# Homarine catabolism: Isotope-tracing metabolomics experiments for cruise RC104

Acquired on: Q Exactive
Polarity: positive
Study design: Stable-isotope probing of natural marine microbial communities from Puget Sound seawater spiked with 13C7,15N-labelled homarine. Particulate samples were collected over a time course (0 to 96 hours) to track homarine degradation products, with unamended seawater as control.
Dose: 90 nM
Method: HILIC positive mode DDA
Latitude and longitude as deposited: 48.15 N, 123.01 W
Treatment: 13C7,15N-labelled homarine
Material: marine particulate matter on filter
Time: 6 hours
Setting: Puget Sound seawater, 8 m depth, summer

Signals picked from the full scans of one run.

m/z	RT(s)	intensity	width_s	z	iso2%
339.2528	100	1.5e4	12	-	-
356.1912	100	1.4e4	17	-	-
398.2536	100	1.4e4	29	-	-
283.1903	100	1.4e4	24	-	-
340.2481	100	1.3e4	12	-	-
360.2166	100	1.3e4	19	-	-
308.2066	100	1.3e4	19	-	-
209.1537	100	1.2e4	29	-	-
347.1852	100	1.2e4	33	-	-
380.2065	100	1.2e4	35	-	-
327.1414	100	1.2e4	13	-	-
373.1987	100	1.1e4	19	-	-
338.2324	100	1.1e4	20	-	-
580.2961	100	1.0e4	9	-	-
319.1904	100	1.0e4	23	-	-
295.1903	100	9.6e3	18	-	-
412.2692	102	4.2e4	33	-	-
91.0548	102	4.1e4	63	-	-
298.2012	102	3.6e4	20	-	-
100.0478	102	3.4e4	26	-	-
424.2176	102	2.8e4	21	-	-
197.1173	102	2.4e4	32	-	-
408.2383	102	2.2e4	33	-	-
346.2587	102	2.1e4	24	-	-
223.0965	102	1.7e4	72	-	-
382.2586	102	1.7e4	29	-	-
506.2597	102	1.5e4	19	-	-
200.1646	102	1.5e4	38	-	-
149.1173	102	1.5e4	11	-	-
356.2066	102	1.5e4	39	-	-
396.2379	102	1.5e4	38	-	-
538.2858	102	1.5e4	24	-	-
101.0601	102	1.5e4	29	-	-
239.1278	102	1.4e4	38	-	-
368.2067	102	1.3e4	16	-	-
432.2623	102	1.3e4	16	-	-
288.2168	102	1.3e4	17	-	-
191.1066	102	1.3e4	29	-	-
135.0805	102	1.3e4	59	-	-
332.2793	102	1.2e4	26	-	-
612.3228	102	1.2e4	14	-	-
416.2491	103	3.0e4	20	-	-
331.1904	103	2.7e4	33	-	-
358.2433	103	2.4e4	20	-	-
316.2117	103	2.3e4	47	-	-
436.2177	103	2.2e4	51	-	-
468.2116	103	1.6e4	14	-	-
219.1379	103	1.4e4	20	-	-
392.2276	103	1.1e4	23	-	-
270.1910	105	6.3e4	19	-	-
372.2227	105	5.4e4	19	-	-
209.1384	105	4.2e4	28	-	-
314.2171	105	4.0e4	20	-	-
226.1648	105	3.4e4	11	-	-
312.2167	105	2.0e4	32	-	-
223.1328	105	1.9e4	33	-	-
349.2003	105	1.8e4	35	-	-
259.1692	105	1.6e4	33	-	-
163.1117	105	1.4e4	25	-	-
508.2754	105	1.4e4	14	-	-
213.1121	105	1.4e4	33	-	-
406.2222	105	1.2e4	36	-	-
195.1380	105	1.1e4	26	-	-
99.0921	106	4.6e4	28	-	-
253.1645	106	2.8e4	22	-	-
105.0702	106	1.8e4	47	-	-
238.2013	106	1.8e4	23	-	-
363.2162	106	1.6e4	19	-	-
318.2274	106	1.6e4	27	-	-
478.2283	106	1.5e4	23	-	-
480.2441	106	1.4e4	29	-	-
179.1066	106	1.4e4	41	-	-
216.1958	106	1.3e4	11	-	-
209.1173	106	1.3e4	29	-	-
362.1959	106	1.2e4	25	-	-
370.2587	108	5.9e4	33	1	-
210.1700	108	4.4e4	20	-	-
432.2806	108	1.9e4	17	-	-
163.0753	108	1.9e4	33	-	-
181.1223	108	1.7e4	54	-	-
326.1961	108	1.7e4	33	-	-
494.2598	108	1.7e4	22	-	-
343.1363	108	1.5e4	10	-	-
311.1699	108	1.5e4	11	-	-
211.1329	108	1.2e4	31	-	-
196.1697	108	1.1e4	13	-	-
74.0607	108	1.1e4	13	-	-
310.2010	108	1.1e4	17	-	-
176.1434	108	1.1e4	9	-	-
225.1485	108	1.0e4	19	-	-
193.1435	109	6.3e4	20	-	-
398.2900	109	5.3e4	26	1	-
388.2541	109	4.3e4	22	-	-
330.2273	109	3.3e4	19	-	-
279.1590	109	3.0e4	47	-	-
311.2215	109	2.8e4	20	-	-
424.1845	109	2.1e4	10	-	-
336.2016	109	2.1e4	23	-	-
350.1962	109	2.1e4	38	-	-
371.1828	109	1.9e4	22	-	-
207.1380	109	1.4e4	24	-	-
205.1224	109	1.4e4	32	-	-
261.1485	109	1.4e4	23	-	-
346.2222	109	1.3e4	46	-	-
352.1601	109	1.2e4	17	-	-
438.2485	109	1.2e4	18	-	-
228.0688	109	1.1e4	32	-	-
342.2484	109	1.0e4	20	-	-
344.2430	110	2.3e4	41	-	-
441.3436	110	2.1e4	23	-	-
165.1122	110	2.0e4	10	-	-
291.1437	110	1.8e4	13	-	-
182.1387	110	1.7e4	29	-	-
418.2070	110	1.7e4	26	-	-
420.2226	110	1.6e4	51	-	-
274.2012	110	1.5e4	29	-	-
109.0651	110	1.4e4	63	-	-
370.2222	110	1.4e4	41	-	-
223.1541	110	1.3e4	16	-	-
552.2653	110	1.2e4	19	-	-
281.1748	110	1.2e4	16	-	-
328.2594	112	5.0e4	23	-	-
422.2384	112	4.6e4	17	-	-
312.2016	112	3.4e4	16	-	-
327.2013	112	2.6e4	16	-	-
390.1757	112	1.8e4	14	-	-
169.1223	112	1.7e4	23	-	-
328.2116	112	1.7e4	49	-	-
314.1959	112	1.6e4	49	-	-
454.2284	112	1.6e4	18	-	-
304.2479	112	1.5e4	17	-	-
318.1910	112	1.4e4	52	-	-
141.0910	112	1.2e4	16	-	-
304.2117	112	1.1e4	36	-	-
227.1278	112	1.1e4	18	-	-
147.0804	112	1.1e4	26	-	-
181.0860	112	1.1e4	16	-	-
466.2798	112	1.0e4	15	-	-
109.1015	113	3.0e4	55	-	-
394.2070	113	2.8e4	32	-	-
294.1546	113	2.3e4	16	-	-
375.2141	113	1.2e4	22	-	-
524.2343	113	1.1e4	13	-	-
482.2598	115	2.8e4	17	-	-
532.2965	115	2.5e4	23	-	-
187.1441	115	2.3e4	38	-	-
171.1379	115	1.6e4	28	-	-
328.2329	115	1.5e4	15	-	-
346.1858	115	1.4e4	36	-	-
248.1492	115	1.1e4	16	-	-
190.0322	115	1.1e4	9	-	-
88.0956	115	8.2e3	7	-	-
342.2273	116	2.9e4	36	-	-
223.1177	116	2.3e4	16	-	-
121.1014	116	1.8e4	55	-	-
149.0961	116	1.7e4	60	-	-
279.1703	116	1.5e4	19	-	-
380.1586	116	1.5e4	13	-	-
378.2121	116	1.4e4	51	-	-
268.1753	116	1.4e4	15	-	-
123.1170	116	1.3e4	25	-	-
322.1647	116	1.2e4	12	-	-
217.1910	116	1.1e4	25	-	-
295.1577	116	1.0e4	12	-	-
198.1853	118	6.9e4	41	-	-
172.1332	118	6.4e4	36	-	-
218.2114	118	4.7e4	32	-	-
276.1807	118	2.6e4	26	-	-
143.1067	118	1.6e4	23	-	-
125.0962	118	1.5e4	38	-	-
139.1117	118	1.2e4	15	-	-
215.1277	118	1.1e4	25	-	-
278.1598	118	1.1e4	13	-	-
193.1224	118	9.5e3	9	-	-
176.1071	118	9.3e3	9	-	-
167.1067	119	6.5e4	26	-	-
185.1173	119	2.9e4	25	-	-
140.1070	119	1.3e4	32	-	-
243.0464	119	9.2e3	7	-	-
248.1856	121	3.0e4	25	-	-
252.9905	121	2.3e4	25	-	-
442.3276	121	1.8e4	16	-	-
280.1390	121	1.5e4	18	-	-
251.1309	121	1.1e4	18	-	-
174.1489	121	1.1e4	16	-	-
245.1860	122	2.8e4	21	-	-
288.1804	122	1.6e4	42	-	-
186.1489	122	1.6e4	38	-	-
348.2744	122	1.2e4	15	-	-
294.0169	122	1.2e4	17	-	-
86.0799	122	1.1e4	19	-	-
214.1801	122	1.1e4	12	-	-
380.2279	122	1.1e4	10	-	-
199.1887	122	9.3e3	13	-	-
329.2433	124	5.6e4	15	-	-
376.1964	124	3.9e4	18	-	-
372.2743	124	2.2e4	21	-	-
440.2126	124	1.2e4	13	-	-
384.2742	124	1.1e4	22	-	-
286.2011	124	1.1e4	16	-	-
135.1016	125	3.4e4	32	-	-
348.1650	125	2.9e4	18	-	-
191.0914	125	1.5e4	13	-	-
110.0968	125	1.0e4	17	-	-
512.2338	125	1.0e4	9	-	-
344.1914	125	1.0e4	7	-	-
117.1025	126	7.0e4	23	-	-
334.1858	126	3.8e4	25	-	-
152.1281	126	3.5e4	20	-	-
173.1285	126	2.3e4	17	-	-
107.0859	126	2.0e4	57	-	-
271.1176	126	1.8e4	12	-	-
344.2066	126	1.4e4	39	-	-
93.0704	126	1.4e4	36	-	-
226.1285	126	1.3e4	19	-	-
526.3375	126	1.2e4	19	-	-
85.0654	126	1.2e4	19	-	-
123.9409	126	1.1e4	26	-	-
221.1697	126	9.8e3	7	-	-
107.0706	128	2.7e4	30	-	-
470.3701	128	2.6e4	19	-	-
442.2283	128	2.4e4	16	-	-
95.0496	128	2.1e4	65	-	-
111.0808	128	1.5e4	56	-	-
220.1543	128	1.4e4	19	-	-
206.1387	128	1.3e4	9	-	-
278.1960	128	1.2e4	13	-	-
436.3422	128	1.2e4	25	-	-
98.0717	128	9.9e3	26	-	-
332.1702	128	9.3e3	9	-	-
140.0107	128	9.2e3	13	-	-
243.1227	128	9.0e3	17	-	-
246.2063	129	2.8e4	20	-	-
83.0658	129	2.4e4	10	-	-
155.1179	129	1.6e4	27	-	-
213.1464	129	1.6e4	13	-	-
276.0664	129	1.5e4	19	-	-
194.4208	129	1.3e4	12	-	-
165.0677	129	1.3e4	9	-	-
229.1910	129	1.2e4	26	-	-
185.1286	129	1.2e4	14	-	-
385.3172	129	1.2e4	7	-	-
84.0580	131	4.0e4	66	-	-
284.2064	131	3.1e4	17	-	-
242.2226	131	3.1e4	88	-	-
409.2210	131	1.8e4	10	-	-
679.5116	131	1.7e4	25	-	-
191.1391	131	1.6e4	14	-	-
265.1282	131	1.4e4	9	-	-
244.1179	131	1.3e4	34	-	-
126.0776	131	1.1e4	28	-	-
424.2326	131	8.5e3	10	-	-
149.0135	131	8.4e3	14	-	-
219.0569	132	6.3e4	12	-	-
212.1643	132	4.9e4	13	-	-
230.1751	132	4.6e4	13	-	-
282.1546	132	4.4e4	17	-	-
566.4277	132	3.7e4	28	-	-
422.2019	132	3.4e4	17	-	-
394.1706	132	3.0e4	16	-	-
300.1804	132	1.5e4	37	-	-
265.1545	132	1.3e4	12	-	-
286.1648	132	1.3e4	40	-	-
332.1854	132	1.3e4	11	-	-
195.8286	132	1.2e4	12	-	-
124.0413	132	9.5e3	11	-	-
275.2328	134	2.4e4	11	-	-
112.0872	134	1.2e4	13	-	-
141.0659	134	1.0e4	11	-	-
283.1386	135	3.2e4	13	-	-
104.0373	135	1.2e4	39	-	-
198.1125	135	1.1e4	43	-	-
351.2164	137	4.0e4	18	-	-
392.2430	137	2.0e4	25	-	-
437.3122	137	1.9e4	17	-	-
396.8014	137	1.8e4	33	-	-
159.1492	137	1.8e4	24	-	-
342.2121	137	1.6e4	10	-	-
362.1807	137	1.3e4	19	-	-
112.0760	137	1.1e4	102	-	-
137.9838	137	8.3e3	10	-	-
386.2019	138	2.7e4	10	-	-
384.4027	138	1.4e4	29	-	-
407.3115	138	1.3e4	6	-	-
234.1699	138	1.1e4	7	-	-
213.0756	138	1.1e4	6	-	-
184.0969	138	1.0e4	11	-	-
209.1285	138	8.8e3	9	-	-
324.1651	139	6.9e4	11	-	-
324.2280	139	3.1e4	11	-	-
329.1205	139	2.7e4	7	-	-
414.2849	139	2.2e4	18	-	-
306.1908	139	2.1e4	22	-	-
285.2283	139	2.1e4	14	-	-
171.1016	139	1.5e4	28	-	-
173.1172	139	1.2e4	17	-	-
332.1702	139	1.2e4	10	-	-
346.2586	139	9.8e3	9	-	-
199.1804	139	8.8e3	13	-	-
158.1176	141	2.9e4	41	-	-
272.2332	141	2.5e4	11	-	-
446.2597	141	1.5e4	7	-	-
109.0764	141	1.5e4	12	-	-
216.1230	141	1.2e4	24	-	-
339.1648	141	9.3e3	6	-	-
287.2328	142	6.8e4	6	-	-
155.1066	142	5.8e4	11	-	-
261.2172	142	5.7e4	5	-	-
288.1440	142	5.4e4	9	-	-
160.0969	142	3.2e4	14	-	-
344.2542	142	2.9e4	8	-	-
344.2432	142	2.5e4	7	-	-
129.1024	142	2.2e4	28	-	-
357.2383	142	2.2e4	14	-	-
148.0968	142	2.2e4	14	-	-
222.1336	142	2.0e4	7	-	-
132.0656	142	2.0e4	17	-	-
243.0863	142	1.9e4	7	-	-
350.1807	142	1.8e4	23	-	-
231.0863	142	1.7e4	8	-	-
338.1961	142	1.6e4	6	-	-
457.3384	142	1.6e4	11	-	-
209.1649	142	1.6e4	20	-	-
316.1754	142	1.4e4	25	-	-
200.1282	142	1.4e4	42	-	-
141.0910	142	1.4e4	8	-	-
470.3223	142	1.1e4	15	-	-
158.1540	142	1.1e4	33	-	-
181.0260	142	1.0e4	9	-	-
188.1282	144	5.7e4	7	-	-
124.0759	144	5.1e4	24	-	-
410.2019	144	5.0e4	6	-	-
232.1543	144	4.8e4	7	-	-
211.0965	144	4.8e4	6	-	-
326.1808	144	4.7e4	5	-	-
95.0860	144	4.7e4	9	-	-
382.1705	144	4.7e4	5	-	-
356.2543	144	4.5e4	7	-	-
199.0401	144	4.5e4	6	-	-
598.4175	144	4.3e4	5	-	-
125.0711	144	4.1e4	18	-	-
204.1231	144	3.9e4	7	-	-
169.0859	144	3.6e4	7	-	-
438.2335	144	3.6e4	6	-	-
402.2332	144	3.6e4	5	-	-
294.1545	144	3.5e4	7	-	-
244.1543	144	3.5e4	7	-	-
278.1597	144	3.4e4	8	-	-
365.1954	144	3.3e4	7	-	-
478.3163	144	3.3e4	8	-	-
229.1547	144	3.1e4	5	-	-
354.1757	144	3.1e4	8	-	-
428.2642	144	3.0e4	8	-	-
412.7964	144	2.9e4	9	-	-
316.2117	144	2.8e4	8	-	-
246.1699	144	2.8e4	8	-	-
362.2536	144	2.8e4	10	-	-
97.0653	144	2.8e4	56	-	-
258.1699	144	2.8e4	9	-	-
366.2273	144	2.7e4	8	-	-
274.1647	144	2.6e4	28	-	-
306.1546	144	2.6e4	8	-	-
398.2022	144	2.5e4	5	-	-
128.1071	144	2.5e4	12	-	-
272.1702	144	2.5e4	5	-	-
153.0546	144	2.5e4	5	-	-
274.1284	144	2.4e4	9	-	-
310.1496	144	2.4e4	10	-	-
123.0806	144	2.4e4	9	-	-
450.2851	144	2.4e4	6	-	-
295.1652	144	2.3e4	5	-	-
426.2484	144	2.3e4	8	-	-
398.2537	144	2.2e4	7	-	-
400.2331	144	2.1e4	8	-	-
180.1019	144	2.1e4	36	-	-
184.1697	144	2.1e4	9	-	-
181.0859	144	2.0e4	5	-	-
146.1175	144	2.0e4	28	-	-
176.1282	144	2.0e4	23	-	-
434.2536	144	1.9e4	7	-	-
416.2278	144	1.9e4	8	-	-
264.1805	144	1.9e4	7	-	-
398.2173	144	1.9e4	6	-	-
260.1856	144	1.9e4	36	-	-
139.0753	144	1.9e4	12	-	-
484.3493	144	1.8e4	5	-	-
182.1176	144	1.8e4	54	-	-
243.1703	144	1.7e4	33	-	-
125.0599	144	1.7e4	5	-	-
358.2223	144	1.7e4	51	-	-
228.1594	144	1.6e4	5	-	-
290.1960	144	1.6e4	47	-	-
272.1491	144	1.6e4	17	-	-
165.0910	144	1.5e4	54	-	-
414.2484	144	1.5e4	5	-	-
304.1753	144	1.5e4	51	-	-
213.1121	144	1.4e4	5	-	-
187.0965	144	1.4e4	9	-	-
356.2065	144	1.4e4	14	-	-
433.2581	144	1.4e4	5	-	-
